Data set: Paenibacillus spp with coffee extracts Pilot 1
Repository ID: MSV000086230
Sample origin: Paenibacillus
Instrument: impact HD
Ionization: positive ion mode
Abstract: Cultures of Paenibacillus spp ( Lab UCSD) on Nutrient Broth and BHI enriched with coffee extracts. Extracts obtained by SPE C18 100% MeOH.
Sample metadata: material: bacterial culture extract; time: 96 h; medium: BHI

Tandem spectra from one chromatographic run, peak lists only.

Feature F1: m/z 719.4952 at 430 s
strong (>30%): 719.4944
weak (<5%): 716.8120 184.8639 157.0931 717.1501 228.9659 717.4857 268.9835 663.7849

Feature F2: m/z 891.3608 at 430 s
strong (>30%): 891.3602
weak (<5%): 415.1346 499.1903 719.4927 184.8627 889.1223 228.9597 266.8766 719.9891 889.6163

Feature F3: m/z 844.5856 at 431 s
strong (>30%): 844.5852
medium (5-30%): 685.4376
weak (<5%): 826.0755 825.8271 840.8372 826.3246 825.5673 811.8190 826.5785 719.4925

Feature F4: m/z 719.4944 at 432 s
strong (>30%): 719.4952
weak (<5%): 228.9625 717.4810 698.4709 716.8116 99.0427 157.0962 717.1462 172.9499 346.7793

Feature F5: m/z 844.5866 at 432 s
strong (>30%): 844.5847
medium (5-30%): 685.4413
weak (<5%): 840.8401 826.0785 826.3342 811.3098 719.4891 826.5792 841.0919 825.8235

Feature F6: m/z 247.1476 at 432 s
strong (>30%): 124.0535
medium (5-30%): 148.0565 184.8643 165.0847 107.0241
weak (<5%): 104.9558 125.0583 162.8800 166.9795 80.9052

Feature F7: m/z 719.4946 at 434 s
strong (>30%): 719.4949
weak (<5%): 459.2079 157.0949 346.7777 228.9614 587.5494 284.8021 366.8048 215.1454 184.8613

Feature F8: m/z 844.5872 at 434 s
strong (>30%): 844.5865
medium (5-30%): 826.0746 685.4338
weak (<5%): 840.8370 825.8275 825.5710 840.5820 826.3191 841.0889 268.9804

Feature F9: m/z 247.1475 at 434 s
strong (>30%): 124.0530
medium (5-30%): 148.0565 165.0842 107.0243
weak (<5%): 83.0198 189.0906 166.9812 125.0601 184.8613

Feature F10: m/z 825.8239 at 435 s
strong (>30%): 825.8264
medium (5-30%): 749.0059 811.8164 685.4402 686.4419 811.3096 748.5146 770.5181 811.5682 186.9688

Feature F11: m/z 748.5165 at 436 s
strong (>30%): 748.5168
medium (5-30%): 685.4370
weak (<5%): 719.4877 519.2582 88.0729 587.5490 157.0938 186.9711 719.9985 184.8642

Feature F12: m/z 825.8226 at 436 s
strong (>30%): 825.8230
medium (5-30%): 822.5658 512.6736 811.3105 748.5112 699.4793 228.9617 770.5200 686.4384 467.3003

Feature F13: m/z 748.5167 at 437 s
strong (>30%): 748.5146
weak (<5%): 685.4362 186.9722 587.5579 184.8633 519.2576 228.9582 348.8805 196.9694 268.9832

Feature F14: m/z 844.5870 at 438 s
strong (>30%): 844.5883
medium (5-30%): 685.4366 826.0778 825.8207 826.3205 841.0898
weak (<5%): 825.5729 840.5812 840.8339 748.5167

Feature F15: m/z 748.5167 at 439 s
strong (>30%): 748.5157
weak (<5%): 685.4390 519.2560 157.0913 228.9617 88.0731 268.9815 184.8605 719.9932 587.5485

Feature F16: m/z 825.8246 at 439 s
strong (>30%): 825.8246
medium (5-30%): 749.0121 748.5190 822.5725 811.5683 686.4469 822.0663 811.3098 749.5203 685.4355

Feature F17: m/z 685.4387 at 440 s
strong (>30%): 685.4373
weak (<5%): 519.2599 520.2599 184.8641 683.1220 186.9723 104.9556 268.9798 172.9526 266.8726

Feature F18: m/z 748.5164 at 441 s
strong (>30%): 748.5166
weak (<5%): 88.0732 685.4399 157.0932 268.9806 519.2526 587.5474 228.9635 186.9748 184.8642

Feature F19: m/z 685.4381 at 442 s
strong (>30%): 685.4379
medium (5-30%): 519.2566
weak (<5%): 520.2637 184.8650 186.9716 104.9561 268.9836 266.8745

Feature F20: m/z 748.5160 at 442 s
strong (>30%): 748.5175
weak (<5%): 685.4355 519.2575 228.9643 268.9787 587.5454 157.0939 520.2549 186.9717 686.4410

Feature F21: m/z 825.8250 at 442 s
strong (>30%): 825.8239
medium (5-30%): 822.5710 749.0177 811.3122 686.4462 748.5172 811.5578 822.0681 268.9793 824.2288

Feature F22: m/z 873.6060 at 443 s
strong (>30%): 873.6063
medium (5-30%): 826.0774 825.8249 825.5781
weak (<5%): 826.5722 826.3304 836.5790 748.5171 818.8795 811.5831

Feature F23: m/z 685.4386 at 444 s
strong (>30%): 685.4381
medium (5-30%): 519.2596
weak (<5%): 520.2600 184.8635 268.9830 176.0394

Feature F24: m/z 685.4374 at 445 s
strong (>30%): 685.4376
medium (5-30%): 519.2578
weak (<5%): 520.2604 186.9690 184.8630 266.8765 104.9566 284.8000 683.4308 172.9530

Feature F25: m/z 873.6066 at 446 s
strong (>30%): 873.6053
medium (5-30%): 825.5692 826.3277 825.8293 826.0782 826.5692
weak (<5%): 779.0389 778.5378 778.0339 837.0758

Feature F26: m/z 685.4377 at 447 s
strong (>30%): 685.4370
medium (5-30%): 519.2567
weak (<5%): 520.2602 186.9719 184.8607

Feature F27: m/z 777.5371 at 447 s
strong (>30%): 777.5359
weak (<5%): 268.9801 228.9635 157.0926 186.9698 116.1070 519.2571 284.7982 214.9419 206.1190

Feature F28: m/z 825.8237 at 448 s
strong (>30%): 825.8199
medium (5-30%): 823.5540 822.5688 823.0753 811.8170 686.4354 811.3008 811.5562 512.6716 685.4350

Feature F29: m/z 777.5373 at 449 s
strong (>30%): 777.5377
weak (<5%): 775.5283 774.8592 254.9626 268.9818 228.9589 157.0945 186.9722 266.8778 104.9538

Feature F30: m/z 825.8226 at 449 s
strong (>30%): 825.8237
medium (5-30%): 822.5690 823.5734 823.8906 811.5687 823.0680 685.4386 165.0849 686.4446 811.3057

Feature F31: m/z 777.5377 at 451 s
strong (>30%): 777.5354
weak (<5%): 228.9609 268.9843 157.0941 519.2592 266.8737 184.8610 775.1942 284.7993 64.9342

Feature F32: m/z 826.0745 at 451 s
strong (>30%): 826.0710
medium (5-30%): 823.0750 822.5785 823.5696 811.5616 473.9762 811.8062 823.8873 824.5605 685.4285

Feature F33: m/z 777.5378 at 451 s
strong (>30%): 777.5370
weak (<5%): 268.9830 186.9681 157.0923 228.9595 116.1077 774.8567 244.9333 775.1841 266.8742

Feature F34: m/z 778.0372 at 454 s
strong (>30%): 778.0364
medium (5-30%): 268.9810 775.1937 116.1072 774.8619 104.9545 186.9711 254.9622 775.5259 228.9617

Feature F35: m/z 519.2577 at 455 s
strong (>30%): 519.2582
medium (5-30%): 104.9541 186.9705
weak (<5%): 184.8630 517.3694 128.9205 172.9510 517.4660 266.8747 176.0407

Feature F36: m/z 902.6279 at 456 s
strong (>30%): 902.6314
medium (5-30%): 186.9704
weak (<5%): 172.9531 825.8280 240.9533 228.9616 686.4476 233.1525 840.5865 826.5920

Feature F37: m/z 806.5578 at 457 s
strong (>30%): 806.5590
weak (<5%): 186.9702 157.0963 254.9661 268.9844 532.0188 777.5259 104.9549 785.5310 554.3768

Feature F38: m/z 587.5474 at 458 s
strong (>30%): 587.5472
medium (5-30%): 519.2576 520.2607 104.9557
weak (<5%): 186.9698 184.8622 585.5294 176.0378 254.9615 268.9783

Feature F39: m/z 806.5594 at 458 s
strong (>30%): 806.5577
weak (<5%): 228.9618 186.9692 647.3565 99.0418 804.5546 268.9792 215.1406 196.9691 157.0930

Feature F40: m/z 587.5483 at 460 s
strong (>30%): 587.5479
medium (5-30%): 519.2584
weak (<5%): 520.2626 186.9714 104.9554 268.9807 176.0383 184.8647 585.5308 585.4393

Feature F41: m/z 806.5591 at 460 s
strong (>30%): 806.5591
weak (<5%): 647.3676 254.9665 157.0934 228.9636 214.9482 186.9702 804.6452 172.9532 454.9524

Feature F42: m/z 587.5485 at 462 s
strong (>30%): 587.5488
medium (5-30%): 519.2578 104.9557
weak (<5%): 520.2587 186.9688 184.8635 585.5284 521.2695 254.9619 172.9535

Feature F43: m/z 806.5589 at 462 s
strong (>30%): 806.5589
medium (5-30%): 647.3607 228.9648 268.9820 186.9700
weak (<5%): 454.9596 157.0934 244.9351 804.5448 99.0450

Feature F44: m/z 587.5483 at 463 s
strong (>30%): 587.5483
medium (5-30%): 519.2598 520.2597
weak (<5%): 104.9552 184.8635 186.9694 176.0388 172.9516 176.9869 585.5330

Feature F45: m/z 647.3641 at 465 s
strong (>30%): 647.3634
weak (<5%): 184.8640 608.4202 104.9559 186.9726 266.8741 228.9625 609.4235 172.9494 628.7548

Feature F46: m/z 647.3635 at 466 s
strong (>30%): 647.3636
medium (5-30%): 608.4167
weak (<5%): 186.9693 184.8629 104.9547 228.9613 609.4263 176.0390 628.7565 166.9816

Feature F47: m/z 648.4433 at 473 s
strong (>30%): 648.4414 608.4212
medium (5-30%): 609.4259 104.9560 186.9725 645.5536 268.9824 610.4262 254.9635 646.5660

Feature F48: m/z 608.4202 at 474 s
strong (>30%): 608.4180
medium (5-30%): 186.9702 104.9553 228.9615
weak (<5%): 176.0391 184.8644 172.9543 268.9795 605.4224 196.9698

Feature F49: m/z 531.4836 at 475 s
strong (>30%): 531.4827
medium (5-30%): 104.9555 186.9695 184.8646
weak (<5%): 132.9540 228.9632 209.9209 172.9492 214.9470 179.0818

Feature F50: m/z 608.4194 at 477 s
strong (>30%): 608.4193
medium (5-30%): 104.9554 186.9678 184.8688 176.0396 605.3992 254.9621 228.9633 132.9560 172.9537

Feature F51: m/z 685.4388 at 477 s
strong (>30%): 685.4386
weak (<5%): 519.2586 186.9705 647.3655 254.9634 176.0387 520.2654 268.9837

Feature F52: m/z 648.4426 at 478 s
strong (>30%): 648.4424
medium (5-30%): 608.4160 104.9552 186.9686 254.9644 645.5587 646.5499
weak (<5%): 184.8622 228.9670 172.9526

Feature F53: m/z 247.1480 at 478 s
strong (>30%): 124.0531
medium (5-30%): 148.0566 165.0856 107.0248 104.9557
weak (<5%): 83.0202

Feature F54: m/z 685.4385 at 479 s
strong (>30%): 685.4382
weak (<5%): 519.2613 104.9555 520.2650 186.9697 172.9548

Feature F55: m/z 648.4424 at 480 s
strong (>30%): 648.4397
medium (5-30%): 645.5553 254.9635 186.9691 646.5587 228.9645 268.9821
weak (<5%): 608.4255 176.0407 172.9564

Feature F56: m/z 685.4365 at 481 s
strong (>30%): 685.4355
weak (<5%): 519.2563 186.9716 520.2579 104.9544

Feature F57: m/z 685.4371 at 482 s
strong (>30%): 685.4364
weak (<5%): 519.2577 186.9691 104.9549 520.2610

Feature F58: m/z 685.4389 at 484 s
strong (>30%): 685.4381
weak (<5%): 519.2568 186.9714 104.9542

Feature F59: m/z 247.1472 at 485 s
strong (>30%): 124.0534
medium (5-30%): 148.0572 107.0247 165.0863 166.9803
weak (<5%): 189.0891

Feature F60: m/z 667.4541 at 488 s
strong (>30%): 667.4528
medium (5-30%): 519.2559 268.9832 585.4515 520.2620 186.9709 104.9544 254.9655
weak (<5%): 176.0381 214.9456

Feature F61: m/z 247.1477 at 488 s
strong (>30%): 124.0532
medium (5-30%): 148.0562 107.0240 166.9772 189.0879
weak (<5%): 125.0568 165.0836 83.0193

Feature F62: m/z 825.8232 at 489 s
strong (>30%): 825.8233
medium (5-30%): 811.3196 811.5590
weak (<5%): 685.4382 812.0589 186.9704 532.0237 811.8082 699.9821 493.6512

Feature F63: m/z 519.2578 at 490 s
strong (>30%): 519.2584
medium (5-30%): 104.9549 186.9697
weak (<5%): 517.3655 90.9372 184.8620 517.2759 209.0553 166.9828

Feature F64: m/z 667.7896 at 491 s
strong (>30%): 667.7900
medium (5-30%): 519.2604 268.9833 104.9545 520.2636 585.4454 176.0403
weak (<5%): 186.9704 228.9645 665.3519

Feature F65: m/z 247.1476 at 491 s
strong (>30%): 124.0532 148.0572
medium (5-30%): 165.0866 166.9820 125.0562 107.0228

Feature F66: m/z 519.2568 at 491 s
strong (>30%): 519.2574
medium (5-30%): 104.9544 186.9693 517.3657
weak (<5%): 437.1866 172.9535 268.9810 71.9373 196.9620 184.8681

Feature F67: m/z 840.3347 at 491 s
strong (>30%): 840.3364 825.8202 837.0837 836.8286 826.0754 686.4420 825.5704 826.3224 837.3304
medium (5-30%): 836.5802

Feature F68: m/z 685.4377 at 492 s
strong (>30%): 685.4374
weak (<5%): 519.2587

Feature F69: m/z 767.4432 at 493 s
strong (>30%): 685.4368 686.4401
medium (5-30%): 687.4434 102.0908
weak (<5%): 519.2592 703.4427 104.9550 186.9704 688.4426 704.4531

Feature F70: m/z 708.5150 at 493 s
strong (>30%): 551.3276 495.2632 607.3904 663.4535 608.3945 552.3283
medium (5-30%): 496.2664 664.4545 439.1981 186.9706

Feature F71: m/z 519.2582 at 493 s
strong (>30%): 519.2575
medium (5-30%): 104.9552 186.9698
weak (<5%): 517.3669 176.0400 196.9697 437.1816 254.9662

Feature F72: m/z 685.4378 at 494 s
strong (>30%): 685.4373

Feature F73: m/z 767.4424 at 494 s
strong (>30%): 685.4370 686.4404
medium (5-30%): 687.4436 102.0902
weak (<5%): 688.4467 101.0338 104.9548 703.4481 519.2584 186.9706

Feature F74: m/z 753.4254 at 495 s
strong (>30%): 685.4374 686.4413
medium (5-30%): 687.4444 88.0722
weak (<5%): 688.4353 104.9551 703.4510 268.9796 519.2512

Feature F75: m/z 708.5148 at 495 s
strong (>30%): 551.3265 495.2617 607.3906 663.4543 608.3943 496.2661 552.3289
medium (5-30%): 664.4578 439.1964 553.3254

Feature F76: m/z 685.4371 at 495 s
strong (>30%): 685.4366

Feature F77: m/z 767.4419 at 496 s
strong (>30%): 685.4366 686.4404
medium (5-30%): 687.4445 102.0901
weak (<5%): 101.0328 688.4446 703.4476 104.9547

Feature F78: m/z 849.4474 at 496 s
strong (>30%): 685.4366 686.4397
medium (5-30%): 687.4437
weak (<5%): 186.9692 104.9552 825.8190 703.4578 688.4417 826.0765 825.5727

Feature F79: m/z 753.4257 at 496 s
strong (>30%): 685.4363 686.4396
medium (5-30%): 687.4439 88.0712
weak (<5%): 186.9698 688.4468 519.2642 703.4449

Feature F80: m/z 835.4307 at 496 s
strong (>30%): 685.4374 686.4406
medium (5-30%): 687.4441
weak (<5%): 688.4482 176.0372 175.0056 173.0516 703.4415 104.9565 704.4573

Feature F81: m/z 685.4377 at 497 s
strong (>30%): 685.4372

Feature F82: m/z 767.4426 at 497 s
strong (>30%): 685.4374 686.4407
medium (5-30%): 687.4449 102.0902
weak (<5%): 104.9550 688.4442 703.4460

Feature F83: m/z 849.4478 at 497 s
strong (>30%): 685.4365 686.4397
medium (5-30%): 687.4463
weak (<5%): 104.9549 186.9700 688.4400 825.8202 826.0659 826.3146 703.4533

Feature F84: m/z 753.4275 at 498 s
strong (>30%): 685.4366 686.4404
medium (5-30%): 687.4432 88.0718
weak (<5%): 688.4507 726.4646

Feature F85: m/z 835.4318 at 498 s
strong (>30%): 685.4371 686.4414
medium (5-30%): 687.4454
weak (<5%): 173.0516 703.4418 688.4468 175.0101 176.0409 104.9552 704.4434

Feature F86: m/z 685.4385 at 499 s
strong (>30%): 685.4387

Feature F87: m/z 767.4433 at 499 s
strong (>30%): 685.4380 686.4413
medium (5-30%): 687.4449 102.0906
weak (<5%): 688.4459 703.4481

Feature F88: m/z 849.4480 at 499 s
strong (>30%): 685.4386 686.4420
medium (5-30%): 687.4459
weak (<5%): 186.9697 104.9558 826.0737 688.4449 825.8228 825.5665 703.4460

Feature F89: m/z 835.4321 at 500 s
strong (>30%): 685.4384 686.4419
medium (5-30%): 687.4440
weak (<5%): 173.0525 688.4406 703.4556 176.0414 176.9856 175.0089 172.9530

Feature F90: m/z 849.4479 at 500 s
strong (>30%): 685.4376 686.4406
medium (5-30%): 687.4461
weak (<5%): 104.9549 186.9696 688.4420 825.8233 826.0689 825.5720 826.3193

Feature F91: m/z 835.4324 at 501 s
strong (>30%): 685.4379 686.4403
medium (5-30%): 687.4449
weak (<5%): 703.4515 173.0514 175.0076 172.9535 688.4443 176.0399

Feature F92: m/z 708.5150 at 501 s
strong (>30%): 551.3265 495.2646 607.3906 663.4543 552.3321 608.3957 664.4597 496.2692
medium (5-30%): 439.1953 706.4881

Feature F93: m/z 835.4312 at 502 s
strong (>30%): 685.4362 686.4409
medium (5-30%): 687.4440
weak (<5%): 688.4466 173.0506 175.0079 703.4487 104.9556 172.9557

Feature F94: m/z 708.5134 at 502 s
strong (>30%): 551.3251 495.2631 607.3904 663.4544 496.2663 608.3959 552.3321 664.4573
medium (5-30%): 439.1975 553.3358

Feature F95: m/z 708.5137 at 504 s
strong (>30%): 551.3260 495.2638 607.3921 663.4542 608.3934 552.3307 664.4579
medium (5-30%): 496.2668 706.1503 439.1981

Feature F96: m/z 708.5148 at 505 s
strong (>30%): 551.3257 495.2611 607.3907 663.4534 608.3938
medium (5-30%): 664.4584 496.2660 706.1489 552.3315 706.4846

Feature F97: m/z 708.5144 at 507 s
strong (>30%): 495.2623 551.3263 607.3900 663.4534 608.3940 496.2638 552.3273
medium (5-30%): 664.4572 439.1956 706.4835

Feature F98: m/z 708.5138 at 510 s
strong (>30%): 495.2640 551.3274 607.3896 663.4538 706.1493 706.4849 552.3343 608.3910 664.4591 706.8193

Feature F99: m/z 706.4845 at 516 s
strong (>30%): 706.4836 607.3896 703.4244 663.4561 551.3304 495.2616 664.4562
medium (5-30%): 608.3986 559.5112 704.4333

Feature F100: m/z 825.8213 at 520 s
strong (>30%): 825.8212
weak (<5%): 473.9715 570.7117 811.5546 699.9819 670.4534 532.3549 551.3669 454.9617 686.4443

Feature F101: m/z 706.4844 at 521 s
strong (>30%): 706.4825 703.4258 663.4530 607.3904 704.4316
medium (5-30%): 551.3256 559.5212 664.4565 495.2652 608.3940

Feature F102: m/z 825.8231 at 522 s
strong (>30%): 825.8239
medium (5-30%): 473.9739
weak (<5%): 435.2789 699.4716 415.9334 380.2320 554.3755 685.4395 670.4557 447.2855

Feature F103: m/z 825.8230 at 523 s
strong (>30%): 825.8229
weak (<5%): 415.9301 729.0010 435.2766 811.3094 493.3232 559.5138 686.4374 532.0233 438.2817

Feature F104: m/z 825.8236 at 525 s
strong (>30%): 825.8233
weak (<5%): 686.4435 351.2126 786.5461 811.5620 513.0079 493.3264 438.2750 117.0562 811.3067

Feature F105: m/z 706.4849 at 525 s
strong (>30%): 706.4844 703.4282 663.4552 551.3284 704.4376 607.3882
medium (5-30%): 608.3960 495.2612 664.4605 552.3311

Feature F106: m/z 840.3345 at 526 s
strong (>30%): 840.3351 825.8176 826.0751 837.3336 837.0764 836.8276
medium (5-30%): 826.3214 825.5778 686.4462 836.5830

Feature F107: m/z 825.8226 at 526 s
strong (>30%): 825.8241
medium (5-30%): 473.9738
weak (<5%): 493.6578 435.2824 612.9236 532.3501 670.4667 554.3679 728.5023 493.3220

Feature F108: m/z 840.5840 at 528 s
strong (>30%): 840.5869 826.0730 837.0778 837.3372 826.3254 825.8225 826.5704 836.8269 825.5714
medium (5-30%): 686.4471

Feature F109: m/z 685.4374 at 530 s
strong (>30%): 685.4374

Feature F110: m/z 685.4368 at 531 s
strong (>30%): 685.4371

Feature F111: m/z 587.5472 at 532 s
strong (>30%): 587.5460
medium (5-30%): 519.2539 585.5267 104.9538 520.2598
weak (<5%): 186.9677 254.9654 196.9664 172.9520 318.9004

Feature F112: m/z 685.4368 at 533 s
strong (>30%): 685.4359

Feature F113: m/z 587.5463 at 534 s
strong (>30%): 587.5469
medium (5-30%): 585.5261 519.2558 104.9544 186.9717
weak (<5%): 520.2579 184.8627 543.9012 189.0240 196.9679

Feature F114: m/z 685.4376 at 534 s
strong (>30%): 685.4374

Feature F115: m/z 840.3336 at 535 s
strong (>30%): 840.3346 825.8243 826.0740 837.0797 826.3225 836.8281 825.5704
medium (5-30%): 837.3271 686.4423 837.5815

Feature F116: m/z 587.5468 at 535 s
strong (>30%): 587.5485
medium (5-30%): 585.5299 519.2592 520.2615
weak (<5%): 186.9722 123.0071 176.0384 148.8941 175.0093 565.9007

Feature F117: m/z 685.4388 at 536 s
strong (>30%): 685.4387

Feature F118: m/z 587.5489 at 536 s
strong (>30%): 587.5486
medium (5-30%): 585.5322 519.2579 520.2609 104.9558
weak (<5%): 186.9692 584.5259 585.4688 166.9822 318.9058
